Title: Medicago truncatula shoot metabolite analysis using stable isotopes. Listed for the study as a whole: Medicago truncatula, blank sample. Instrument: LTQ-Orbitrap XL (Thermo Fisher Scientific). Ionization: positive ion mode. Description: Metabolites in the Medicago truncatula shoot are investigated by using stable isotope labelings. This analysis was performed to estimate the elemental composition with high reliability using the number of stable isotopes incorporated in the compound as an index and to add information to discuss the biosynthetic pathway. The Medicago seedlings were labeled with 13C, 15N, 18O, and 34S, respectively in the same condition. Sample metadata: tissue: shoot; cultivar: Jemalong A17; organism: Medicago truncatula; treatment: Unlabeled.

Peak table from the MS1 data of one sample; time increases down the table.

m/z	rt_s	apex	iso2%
249.061	1884	1.0e5	-
631.277	1886	1.9e5	7
647.272	1886	1.3e5	-
661.288	1886	1.3e5	-
420.260	1886	1.2e5	-
246.094	1886	9.8e4	-
528.302	1888	4.8e5	-
556.334	1888	1.4e5	-
673.308	1888	1.3e5	-
533.258	1888	1.1e5	-
690.334	1888	1.0e5	-
709.344	1890	2.1e5	-
659.272	1890	1.7e5	-
572.329	1890	1.0e5	-
547.146	1892	1.3e5	-
957.507	1897	5.7e5	17
195.088	1897	3.5e5	-
217.073	1899	2.1e5	-
470.243	1901	9.7e4	-
363.166	1903	6.4e5	-
472.208	1903	5.1e5	-
217.073	1903	4.5e5	-
249.061	1903	4.1e5	-
491.181	1903	3.9e5	-
927.443	1903	3.7e5	15
321.119	1903	3.6e5	-
115.112	1903	3.5e5	-
327.144	1903	3.0e5	-
950.519	1903	2.5e5	-
231.050	1903	2.5e5	-
905.461	1903	2.2e5	-
943.407	1903	1.9e5	-
698.321	1903	1.9e5	-
246.094	1903	1.8e5	-
453.234	1903	1.8e5	-
397.171	1903	1.8e5	-
209.561	1903	1.5e5	-
379.161	1903	1.2e5	-
210.047	1903	1.1e5	-
949.425	1903	1.1e5	-
127.039	1903	1.1e5	-
701.288	1903	1.0e5	-
303.108	1905	3.6e5	-
706.346	1905	2.5e5	-
205.180	1905	2.4e5	-
661.288	1905	1.7e5	-
497.198	1905	1.2e5	-
309.134	1905	1.1e5	-
523.255	1908	9.9e4	-
580.334	1910	1.2e5	-
798.465	1912	1.6e5	-
503.338	1912	9.8e4	-
497.260	1917	1.8e5	-
465.234	1919	6.7e5	-
510.292	1919	5.5e5	-
447.223	1919	4.5e5	-
487.216	1919	4.0e5	-
542.318	1919	2.8e5	-
391.285	1919	2.4e5	-
441.198	1919	2.2e5	-
102.034	1919	2.1e5	-
519.242	1919	1.9e5	-
252.094	1919	1.7e5	-
1085.555	1919	1.6e5	-
217.180	1919	1.1e5	-
530.355	1924	2.1e5	-
502.323	1924	1.7e5	-
507.279	1926	2.5e5	-
633.416	1926	1.3e5	-
826.460	1931	3.4e5	-
809.433	1931	1.8e5	-
115.050	1931	1.2e5	-
475.216	1934	4.1e5	-
517.317	1934	1.1e5	-
1029.528	1936	4.0e5	19
498.292	1936	3.7e5	-
244.191	1936	1.8e5	-
590.355	1941	4.2e5	-
595.310	1941	1.1e5	-
465.234	1943	4.6e5	-
510.292	1943	3.2e5	-
487.216	1943	2.9e5	-
447.223	1943	2.7e5	-
252.094	1943	1.2e5	-
404.265	1945	9.9e4	-
436.255	1949	1.6e5	-
505.197	1952	5.2e5	5
719.345	1952	3.8e5	-
224.081	1952	3.5e5	-
210.047	1952	3.0e5	-
484.287	1952	2.7e5	-
971.439	1952	2.5e5	13
771.261	1952	2.5e5	-
484.293	1952	2.3e5	-
484.263	1952	2.1e5	-
231.050	1952	1.6e5	-
253.102	1952	1.6e5	-
287.038	1952	9.6e4	-
978.550	1954	4.8e5	15
249.061	1954	3.8e5	-
